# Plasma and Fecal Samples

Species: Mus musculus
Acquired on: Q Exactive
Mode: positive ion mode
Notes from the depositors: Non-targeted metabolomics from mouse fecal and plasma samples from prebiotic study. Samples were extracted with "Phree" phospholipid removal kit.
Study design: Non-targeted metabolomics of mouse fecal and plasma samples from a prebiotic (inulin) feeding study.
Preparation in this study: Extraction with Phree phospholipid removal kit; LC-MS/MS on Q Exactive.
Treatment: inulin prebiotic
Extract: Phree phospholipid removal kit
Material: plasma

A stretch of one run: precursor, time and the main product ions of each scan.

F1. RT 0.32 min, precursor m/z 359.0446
```text
132.0034	0.05
134.0190	0.03
138.0527	0.03
146.0188	0.02
160.0345	0.02
175.0457	0.01
178.9926	0.01
189.0612	0.02
199.9908	0.12
204.0244	0.09
226.0063	0.03
239.0638	0.02
243.0333	0.01
253.0368	0.01
255.0327	0.07
257.0486	0.05
261.0461	0.04
269.0485	0.42
271.0642	0.01
281.0323	0.03
283.0277	0.01
287.0591	0.15
301.0385	0.12
313.0382	0.01
315.0539	0.04
339.0380	0.11
341.0335	0.01
359.0439	1.00
```

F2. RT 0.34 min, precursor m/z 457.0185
```text
199.9913	0.04
203.0760	0.03
204.0247	0.07
269.0487	0.17
279.0569	0.04
287.0589	0.08
295.0211	0.04
301.0398	0.04
337.0622	0.57
359.0439	1.00
```

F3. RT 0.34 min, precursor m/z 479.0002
```text
135.0032	0.03
164.9198	0.05
199.9906	0.24
204.0242	0.04
255.0334	0.10
257.0480	0.03
269.0490	0.23
270.9740	0.05
287.0573	0.04
312.9844	0.06
323.0228	0.06
337.0361	0.06
359.0441	0.98
361.0209	0.15
381.0262	1.00
403.0081	0.03
```

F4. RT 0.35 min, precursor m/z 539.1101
```text
199.9914	0.06
203.0532	0.10
204.0248	0.04
269.0482	0.17
281.0328	0.04
287.0589	0.06
301.0391	0.03
339.0388	0.26
353.0263	0.04
359.0436	1.00
```

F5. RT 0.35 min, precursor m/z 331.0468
```text
125.1079	0.10
130.0177	0.03
142.0176	0.04
144.0332	0.05
156.0335	0.04
164.0229	0.08
171.0440	0.03
172.0282	0.04
181.0654	0.10
182.0334	0.04
183.0444	0.03
197.0603	0.05
199.0392	0.03
199.0756	0.24
200.0235	0.05
201.0550	0.06
203.0515	0.05
210.9893	0.08
213.0546	0.04
217.0860	0.08
225.0548	0.54
231.0657	0.06
243.0653	0.67
245.0450	0.03
251.0351	0.05
261.0759	0.16
269.0446	0.36
287.0551	1.00
305.0657	0.42
331.0461	0.70
```

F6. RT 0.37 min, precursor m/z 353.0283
```text
80.9484	0.01
94.9423	0.02
96.9578	0.12
135.0034	0.07
165.9791	0.05
167.9948	0.05
183.9893	0.05
186.0054	0.04
190.9874	0.02
208.9981	0.02
212.0215	0.02
214.9869	0.03
223.0370	0.02
232.9965	0.06
235.0363	0.02
237.0545	0.01
239.0685	0.03
247.0367	0.03
249.0169	0.02
263.0359	0.02
265.0477	0.13
267.0264	0.02
280.9931	0.03
281.0425	0.04
283.0573	0.03
291.0269	0.04
293.0059	0.02
297.7128	0.01
309.0373	0.19
325.0309	0.01
327.0490	0.03
353.0276	1.00
```

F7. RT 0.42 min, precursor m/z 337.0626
```text
103.9848	0.01
124.8631	0.01
132.0034	0.10
135.0024	0.02
138.0530	0.05
146.0190	0.03
149.0185	0.02
155.8652	0.01
160.0349	0.02
164.0292	0.01
174.9933	0.01
175.0453	0.07
178.0090	0.06
179.1124	0.01
182.0426	0.01
190.0079	0.01
203.0403	0.01
203.0767	0.09
204.0246	0.24
204.9178	0.01
217.0024	0.03
217.0563	0.04
221.0875	0.04
232.9134	0.02
233.0512	0.04
247.0668	0.05
252.2676	0.01
261.0458	0.02
267.9329	0.01
271.3115	0.01
279.0568	0.15
289.0611	0.03
317.0566	0.10
337.0620	1.00
```

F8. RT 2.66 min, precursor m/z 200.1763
```text
88.9690	0.19
90.9483	0.07
90.9772	0.13
98.0607	0.04
105.0704	0.04
107.9510	0.11
114.9718	0.05
125.9612	0.10
128.9510	1.00
135.9456	0.28
146.9614	0.62
153.9562	0.21
154.0869	0.07
158.9613	0.31
176.9692	0.05
176.9832	0.28
182.0822	0.04
182.1178	0.04
194.9917	0.08
```

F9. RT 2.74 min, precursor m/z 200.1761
```text
86.0607	0.03
88.9691	0.18
90.9483	0.05
90.9772	0.14
105.0703	0.05
107.9510	0.09
114.9719	0.04
117.9354	0.03
125.9610	0.11
128.1076	0.05
128.9510	1.00
135.9455	0.31
146.9614	0.60
153.9560	0.22
154.0864	0.07
155.1181	0.05
158.9611	0.30
176.9832	0.26
182.0820	0.04
182.1181	0.04
194.9912	0.06
```

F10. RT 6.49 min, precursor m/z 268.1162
```text
90.9773	1.00
92.0109	0.03
97.9925	0.03
136.0619	0.30
140.0490	0.08
149.0544	0.07
153.0524	0.42
154.0603	0.13
158.9642	0.36
164.0853	0.08
204.0919	0.05
227.0786	0.03
268.1160	0.05
```

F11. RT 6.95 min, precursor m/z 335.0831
```text
183.1176	0.03
236.0143	0.23
253.0170	1.00
254.0246	0.59
271.0286	0.04
271.1210	0.05
299.1992	0.03
304.2168	0.03
309.9932	0.03
310.1143	0.03
335.0836	0.33
```

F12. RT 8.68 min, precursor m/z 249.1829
```text
82.0120	0.01
84.9603	0.20
93.0702	0.01
102.9705	0.02
120.9811	0.01
125.9865	0.10
143.9968	0.13
161.0967	0.01
162.0064	0.02
167.0126	0.02
190.0607	0.01
202.9621	0.01
231.0832	0.01
249.1825	1.00
```

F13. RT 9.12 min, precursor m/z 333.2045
```text
89.0561	0.02
109.1027	0.02
135.0030	0.16
178.1748	0.02
236.9670	0.03
252.8695	0.03
292.1968	0.03
310.1411	0.04
333.2044	1.00
```

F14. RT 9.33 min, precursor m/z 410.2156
```text
82.0395	0.03
95.0474	0.09
97.0631	0.07
123.0421	0.13
151.0731	0.64
153.0524	1.00
154.0602	0.65
155.0314	0.05
167.0682	0.09
168.0758	0.09
182.0915	0.34
197.0784	0.07
200.0654	0.06
214.0815	0.08
281.1358	0.04
282.1440	0.09
311.1462	0.08
312.1539	0.04
314.1337	0.03
342.2097	0.14
353.1938	0.04
410.2148	0.04
```

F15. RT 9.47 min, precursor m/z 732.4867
```text
148.0040	1.00
308.2951	0.05
395.2543	0.04
484.2480	0.03
502.2606	0.31
520.2708	0.13
```

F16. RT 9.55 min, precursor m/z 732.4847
```text
148.0040	1.00
308.2943	0.05
395.2555	0.04
484.2466	0.03
502.2601	0.27
520.2711	0.15
```

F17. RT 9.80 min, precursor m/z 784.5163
```text
148.0041	1.00
395.2545	0.04
484.2510	0.05
502.2599	0.28
520.2698	0.12
648.4249	0.06
```

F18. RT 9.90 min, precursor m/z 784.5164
```text
148.0041	1.00
395.2558	0.05
484.2500	0.05
502.2600	0.27
520.2708	0.12
648.4238	0.04
```

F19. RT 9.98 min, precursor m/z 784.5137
```text
148.0040	1.00
395.2567	0.04
484.2494	0.05
502.2599	0.28
520.2703	0.12
648.4235	0.04
```

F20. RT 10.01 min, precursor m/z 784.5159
```text
148.0041	1.00
395.2560	0.04
484.2491	0.05
502.2601	0.26
520.2709	0.13
648.4263	0.03
```

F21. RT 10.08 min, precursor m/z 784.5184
```text
148.0040	1.00
395.2558	0.06
484.2502	0.05
502.2599	0.28
520.2706	0.12
648.4247	0.03
```

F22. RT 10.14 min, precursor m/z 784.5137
```text
148.0041	1.00
395.2562	0.05
484.2494	0.05
502.2600	0.28
520.2703	0.12
648.4245	0.04
```

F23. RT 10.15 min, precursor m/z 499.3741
```text
81.0705	0.05
84.0814	0.04
85.0654	0.05
90.9773	0.39
95.0865	0.05
97.1018	0.04
108.0115	0.04
121.1014	0.04
126.0222	1.00
127.0257	0.08
147.1174	0.03
149.0962	0.04
151.1119	0.03
157.1004	0.03
158.9643	0.28
159.1170	0.06
160.1201	0.06
161.1325	0.03
176.1069	0.05
178.1228	0.14
214.1680	0.05
226.9518	0.41
250.1075	0.39
268.1189	0.19
290.9571	0.03
320.2457	0.08
324.1806	0.10
327.2913	0.03
338.2568	0.18
356.2655	0.15
380.2419	0.10
463.2712	0.18
481.2813	0.51
```

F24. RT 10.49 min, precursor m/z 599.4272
```text
123.0442	0.04
136.0759	0.05
141.0549	0.04
169.0497	0.23
190.1229	0.03
202.1229	0.10
203.1068	0.07
204.1385	0.24
220.1332	0.04
230.1177	0.59
231.1213	0.03
232.1335	0.69
248.1283	0.13
258.1127	0.13
260.1284	0.11
276.1233	0.65
278.1388	0.10
294.1336	0.21
304.1181	0.26
322.1287	1.00
332.1860	0.05
340.1392	0.06
350.1971	0.04
378.1913	0.43
452.2649	0.05
508.3264	0.08
```

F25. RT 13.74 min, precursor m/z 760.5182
```text
148.0041	1.00
395.2569	0.05
484.2498	0.06
502.2600	0.34
520.2706	0.15
```

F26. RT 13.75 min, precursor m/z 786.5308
```text
148.0041	1.00
395.2564	0.05
484.2486	0.05
502.2599	0.30
520.2720	0.13
```

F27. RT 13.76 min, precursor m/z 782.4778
```text
80.8854	0.06
86.1037	0.06
88.1044	0.06
90.9774	0.06
96.0207	0.06
126.0222	1.00
145.0608	0.09
287.7395	0.07
337.2510	0.15
338.2576	0.16
356.2668	0.14
360.0967	0.09
462.2675	0.22
463.2718	0.28
480.2764	0.34
481.2819	0.49
522.4911	0.13
552.5349	0.14
```

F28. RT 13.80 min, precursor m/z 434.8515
```text
90.9773	1.00
220.9348	0.88
288.9221	0.39
```
